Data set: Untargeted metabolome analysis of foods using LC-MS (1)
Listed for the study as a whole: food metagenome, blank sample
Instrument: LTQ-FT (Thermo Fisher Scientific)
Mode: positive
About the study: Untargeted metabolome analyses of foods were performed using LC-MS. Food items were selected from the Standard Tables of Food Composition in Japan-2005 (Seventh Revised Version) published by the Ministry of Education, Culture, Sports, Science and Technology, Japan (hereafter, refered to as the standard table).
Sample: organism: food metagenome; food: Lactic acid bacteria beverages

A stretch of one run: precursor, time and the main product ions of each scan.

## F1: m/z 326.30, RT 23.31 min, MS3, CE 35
(236.9966, 6)
(270.2178, 4)
(293.6711, 7)
(305.8300, 8)
(310.1251, 6)
(310.7648, 5)
(314.4936, 100)
(315.4187, 7)
(317.4589, 77)
(318.2029, 8)

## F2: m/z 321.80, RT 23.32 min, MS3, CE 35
(120.0347, 89)
(166.1488, 18)
(248.1252, 16)
(267.3798, 54)
(294.8961, 25)
(298.7207, 16)
(310.3210, 33)
(313.3005, 58)
(314.2490, 100)
(315.0319, 67)

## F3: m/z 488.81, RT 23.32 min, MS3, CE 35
(418.9442, 12)
(428.8976, 100)
(431.0339, 56)
(434.7650, 32)
(442.8095, 29)
(455.2111, 28)
(459.0211, 33)
(466.7800, 90)
(471.0298, 79)
(477.0055, 89)

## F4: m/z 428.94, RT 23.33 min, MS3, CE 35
(240.3402, 15)
(247.9756, 39)
(284.2305, 21)
(320.8296, 15)
(365.8779, 38)
(373.7953, 51)
(400.4142, 17)
(411.3797, 31)
(417.2079, 100)
(422.8122, 50)

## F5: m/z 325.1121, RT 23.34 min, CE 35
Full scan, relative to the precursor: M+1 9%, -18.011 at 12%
(268.1676, 100)
(269.2235, 27)
(270.9283, 3)
(288.9539, 20)
(307.0329, 9)

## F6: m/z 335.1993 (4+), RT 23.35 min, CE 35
(297.8538, 11)
(314.3397, 53)
(317.3475, 3)
(321.8861, 54)
(326.3402, 100)
(327.2399, 4)
(329.4404, 3)
(379.6396, 7)
(392.8318, 10)

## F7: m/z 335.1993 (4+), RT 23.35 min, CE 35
(297.8697, 11)
(314.3917, 51)
(317.3782, 9)
(321.9023, 43)
(326.3628, 100)
(379.7791, 4)
(392.7713, 10)

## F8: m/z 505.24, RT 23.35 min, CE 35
(204.0077, 100)
(261.0570, 16)
(414.0143, 19)
(415.4314, 17)
(467.2006, 24)
(487.4967, 61)
(488.4600, 19)
(493.4659, 33)
(496.3821, 85)
(497.3268, 50)

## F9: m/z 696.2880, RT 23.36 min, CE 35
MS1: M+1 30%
(290.1696, 5)
(451.2472, 38)
(475.4140, 30)
(493.1390, 14)
(533.3033, 6)
(572.9723, 3)
(587.5270, 7)
(618.5513, 25)
(668.9960, 34)
(678.3397, 100)

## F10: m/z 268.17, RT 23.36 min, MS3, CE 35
(212.0378, 100)
(252.2131, 11)

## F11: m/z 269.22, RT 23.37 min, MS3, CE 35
(137.0560, 4)
(161.2823, 6)
(212.1531, 32)
(213.0999, 100)
(252.7427, 8)

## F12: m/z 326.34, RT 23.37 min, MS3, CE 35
(270.3253, 8)
(278.4296, 3)
(310.0188, 20)
(314.4396, 100)
(317.4122, 55)

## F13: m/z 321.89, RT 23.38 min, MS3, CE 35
(120.0689, 24)
(166.0603, 32)
(250.3063, 58)
(268.8594, 25)
(279.0184, 49)
(287.4501, 40)
(306.4850, 30)
(310.0604, 18)
(313.0596, 61)
(314.4980, 100)

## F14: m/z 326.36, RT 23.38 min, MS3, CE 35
(119.9876, 4)
(250.3431, 5)
(268.5550, 4)
(297.4384, 4)
(305.6779, 11)
(310.0704, 5)
(311.3231, 12)
(314.3515, 100)
(317.3912, 82)
(321.0491, 6)

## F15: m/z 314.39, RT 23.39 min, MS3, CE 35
(119.8870, 31)
(146.9804, 34)
(165.9668, 25)
(268.9216, 23)
(270.1664, 24)
(287.4930, 26)
(294.2223, 27)
(298.8299, 50)
(302.8133, 77)
(305.6167, 100)

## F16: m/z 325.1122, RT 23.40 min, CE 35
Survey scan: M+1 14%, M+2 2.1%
(258.7306, 5)
(268.1601, 100)
(269.2609, 27)
(271.0789, 6)
(288.3474, 3)
(289.0573, 22)
(307.0255, 8)

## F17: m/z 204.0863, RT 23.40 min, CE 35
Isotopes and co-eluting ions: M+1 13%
(95.9147, 16)
(113.9885, 60)
(125.9498, 42)
(137.9720, 22)
(143.9884, 53)
(144.9209, 14)
(156.0957, 21)
(168.0070, 100)
(186.0220, 59)
(187.0231, 10)

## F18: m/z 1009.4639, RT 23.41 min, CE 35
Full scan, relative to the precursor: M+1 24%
(489.2106, 9)
(497.4167, 11)
(520.5856, 10)
(603.4317, 84)
(711.5947, 38)
(717.4515, 11)
(788.5754, 15)
(974.5873, 14)
(991.2969, 100)
(991.9529, 11)

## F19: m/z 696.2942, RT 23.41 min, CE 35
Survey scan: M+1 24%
(475.2182, 44)
(493.2555, 19)
(572.6268, 48)
(587.7955, 63)
(596.4741, 20)
(636.1703, 100)
(659.9646, 27)
(677.5769, 73)
(678.3095, 89)
(679.4499, 38)

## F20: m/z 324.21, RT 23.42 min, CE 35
(268.1680, 100)

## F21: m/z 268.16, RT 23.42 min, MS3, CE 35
(212.1801, 100)
(213.0813, 5)
(252.1304, 12)

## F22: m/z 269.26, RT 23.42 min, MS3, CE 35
(197.1100, 3)
(212.1556, 22)
(213.0843, 100)
(228.3528, 4)
(253.2445, 6)

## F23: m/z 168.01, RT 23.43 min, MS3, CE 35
(79.9659, 4)
(84.6945, 7)
(107.8365, 7)
(109.3051, 23)
(109.9870, 97)
(125.8892, 100)
(127.1747, 13)
(137.8787, 8)
(140.0268, 8)
(150.0221, 58)

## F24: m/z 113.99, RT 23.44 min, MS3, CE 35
(95.8216, 100)

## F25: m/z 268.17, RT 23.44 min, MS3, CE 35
(184.0463, 3)
(212.1161, 100)
(252.1459, 10)

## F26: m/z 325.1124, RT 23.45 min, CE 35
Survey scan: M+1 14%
(162.8871, 9)
(212.1231, 4)
(229.0574, 4)
(253.1247, 3)
(258.7841, 10)
(268.1590, 100)
(269.1931, 35)
(270.9296, 9)
(288.8990, 47)
(307.2394, 12)

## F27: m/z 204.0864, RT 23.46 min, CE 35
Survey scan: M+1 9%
(95.9816, 13)
(113.8964, 52)
(125.9430, 38)
(138.0308, 17)
(143.9574, 60)
(144.9794, 15)
(150.0181, 9)
(156.0114, 20)
(167.9478, 100)
(185.9700, 46)

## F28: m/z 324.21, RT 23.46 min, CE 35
(268.2175, 100)

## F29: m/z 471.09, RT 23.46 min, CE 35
(378.0853, 10)
(380.3003, 10)
(397.2485, 19)
(421.8134, 21)
(434.6861, 14)
(448.4228, 10)
(452.2977, 100)
(453.2259, 40)
(458.2390, 13)
(462.1819, 14)

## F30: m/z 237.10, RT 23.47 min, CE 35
(144.8922, 6)
(154.9975, 4)
(174.1869, 9)
(175.1714, 5)
(190.9940, 13)
(192.8240, 9)
(195.0423, 11)
(201.0743, 21)
(208.9550, 5)
(219.0137, 100)

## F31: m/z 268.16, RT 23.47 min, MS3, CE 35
(212.1323, 100)
(252.2681, 6)

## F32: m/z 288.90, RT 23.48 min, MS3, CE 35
(126.8359, 23)
(152.8998, 8)
(167.0625, 15)
(217.0421, 12)
(241.1426, 12)
(253.0413, 38)
(259.1450, 13)
(271.0019, 100)

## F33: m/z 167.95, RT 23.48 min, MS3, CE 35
(98.1038, 5)
(109.9380, 100)
(122.0477, 10)
(124.2447, 4)
(125.3035, 6)
(125.9263, 70)
(127.0338, 6)
(137.9715, 46)
(139.9972, 8)
(149.9790, 69)

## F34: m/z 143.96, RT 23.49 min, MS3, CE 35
(126.0313, 100)

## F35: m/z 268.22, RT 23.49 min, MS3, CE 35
(212.1312, 100)
(252.1167, 6)

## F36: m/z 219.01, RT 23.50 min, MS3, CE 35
(146.7666, 4)
(159.1390, 6)
(161.1702, 9)
(172.9335, 7)
(174.8801, 32)
(177.1923, 8)
(190.9880, 100)
(201.0005, 21)

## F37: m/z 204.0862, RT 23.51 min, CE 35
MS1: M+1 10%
(95.8773, 17)
(113.9375, 56)
(126.0065, 37)
(137.9407, 18)
(143.9481, 67)
(145.0211, 13)
(156.0567, 18)
(167.9007, 100)
(185.9880, 45)
(187.0754, 10)

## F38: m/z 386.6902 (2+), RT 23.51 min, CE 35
(237.1689, 5)
(298.3423, 4)
(312.3251, 16)
(321.3571, 9)
(322.3015, 5)
(368.6222, 12)
(377.9510, 100)
(536.3721, 15)
(537.4272, 4)
(641.5389, 10)

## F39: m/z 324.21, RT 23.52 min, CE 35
(212.0077, 3)
(268.1383, 100)
(305.8956, 4)

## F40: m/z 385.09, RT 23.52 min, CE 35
(259.0216, 7)
(276.9770, 28)
(294.8798, 43)
(306.9028, 6)
(324.9547, 30)
(336.8863, 7)
(348.3336, 8)
(349.0715, 37)
(367.0014, 100)
(376.3523, 8)

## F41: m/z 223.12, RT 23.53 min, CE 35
(149.0257, 6)
(158.9950, 6)
(162.8801, 10)
(168.9585, 7)
(176.9491, 60)
(187.0595, 25)
(194.8952, 11)
(204.9341, 100)
(207.0812, 4)

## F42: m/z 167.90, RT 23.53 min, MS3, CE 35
(98.0057, 4)
(107.9184, 25)
(109.9312, 86)
(121.9553, 11)
(124.8477, 5)
(125.9779, 100)
(126.9986, 10)
(137.8541, 39)
(140.0531, 4)
(149.9525, 99)

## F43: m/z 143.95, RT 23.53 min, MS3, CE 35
(125.9639, 100)

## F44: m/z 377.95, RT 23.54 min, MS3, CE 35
(303.4339, 10)
(312.4323, 24)
(313.3164, 10)
(330.9807, 5)
(355.0632, 4)
(368.9234, 100)

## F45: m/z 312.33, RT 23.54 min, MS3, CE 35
(247.5369, 10)
(254.8335, 5)
(259.7655, 9)
(266.1882, 3)
(282.5840, 7)
(289.2703, 16)
(298.3436, 29)
(298.9645, 11)
(303.4361, 100)
(304.1970, 5)

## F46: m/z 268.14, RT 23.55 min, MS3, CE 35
(212.0629, 100)
(252.2381, 4)

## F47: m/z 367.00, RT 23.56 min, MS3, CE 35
(225.8704, 5)
(276.9123, 8)
(289.2074, 10)
(301.2283, 5)
(307.0389, 8)
(318.9779, 5)
(328.1776, 6)
(331.1116, 20)
(337.2045, 37)
(349.0117, 100)

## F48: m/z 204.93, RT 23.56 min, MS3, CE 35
(121.0075, 10)
(137.0084, 11)
(140.6920, 45)
(149.0677, 21)
(158.8531, 4)
(163.0631, 13)
(168.6454, 21)
(169.3447, 10)
(176.9371, 100)
(187.0158, 96)

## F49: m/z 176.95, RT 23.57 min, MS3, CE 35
(102.9783, 17)
(121.0044, 5)
(135.0150, 19)
(149.0493, 100)
(158.8286, 33)
(167.3121, 14)

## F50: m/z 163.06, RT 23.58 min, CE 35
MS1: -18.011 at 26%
(84.8881, 4)
(96.9032, 4)
(102.8575, 6)
(106.9637, 4)
(114.8981, 9)
(116.9228, 72)
(127.0103, 10)
(134.8901, 31)
(144.9382, 100)

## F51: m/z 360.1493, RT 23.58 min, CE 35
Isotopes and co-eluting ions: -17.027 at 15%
(213.0399, 27)
(276.7466, 10)
(286.0776, 7)
(301.6971, 9)
(310.9443, 51)
(324.2693, 15)
(324.9749, 95)
(342.1469, 55)
(342.8774, 100)
(350.6778, 11)

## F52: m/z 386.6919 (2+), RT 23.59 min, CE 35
(237.1043, 4)
(312.5428, 12)
(321.3759, 10)
(322.2406, 6)
(368.5589, 13)
(377.8835, 100)
(536.4619, 11)
(537.5287, 4)
(623.3686, 6)
(641.5600, 10)

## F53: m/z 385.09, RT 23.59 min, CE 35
(259.0288, 8)
(276.9029, 26)
(295.0098, 42)
(306.9399, 10)
(325.0045, 39)
(336.9527, 13)
(348.2126, 9)
(349.1017, 30)
(366.3449, 11)
(367.1325, 100)

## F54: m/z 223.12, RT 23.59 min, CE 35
(97.0044, 6)
(159.0323, 4)
(160.9982, 4)
(162.9515, 16)
(169.0000, 5)
(176.9922, 61)
(180.8461, 3)
(186.8582, 33)
(204.9058, 100)
(206.8907, 4)

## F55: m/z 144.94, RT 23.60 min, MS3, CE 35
(70.9032, 11)
(85.0096, 33)
(97.2252, 28)
(99.0102, 15)
(101.0346, 4)
(102.9378, 13)
(109.1722, 14)
(126.9755, 100)

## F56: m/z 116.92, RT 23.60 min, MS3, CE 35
(68.9029, 27)
(70.9089, 19)
(72.7572, 4)
(80.9588, 3)
(98.8684, 100)

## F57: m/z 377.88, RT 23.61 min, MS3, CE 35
(294.5958, 5)
(303.3026, 15)
(303.9881, 5)
(312.3110, 51)
(313.2557, 21)
(330.9779, 12)
(354.0378, 4)
(356.7610, 3)
(365.1459, 5)
(368.9966, 100)

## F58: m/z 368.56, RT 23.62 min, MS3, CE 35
(266.6564, 64)
(268.2408, 34)
(293.9933, 57)
(302.9194, 100)
(303.7664, 37)
(312.4532, 64)
(321.8584, 85)
(338.2582, 24)
(350.1274, 41)
(351.0636, 57)

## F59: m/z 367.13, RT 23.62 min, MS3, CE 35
(252.0112, 3)
(265.2194, 4)
(277.0742, 4)
(288.8174, 3)
(306.8156, 11)
(318.9010, 5)
(336.8817, 6)
(349.0134, 100)

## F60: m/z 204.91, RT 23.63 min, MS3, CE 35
(121.1568, 24)
(130.9656, 11)
(135.1379, 45)
(137.1886, 14)
(145.3620, 19)
(149.0443, 18)
(159.1560, 25)
(162.8957, 31)
(177.0150, 100)
(186.9853, 94)
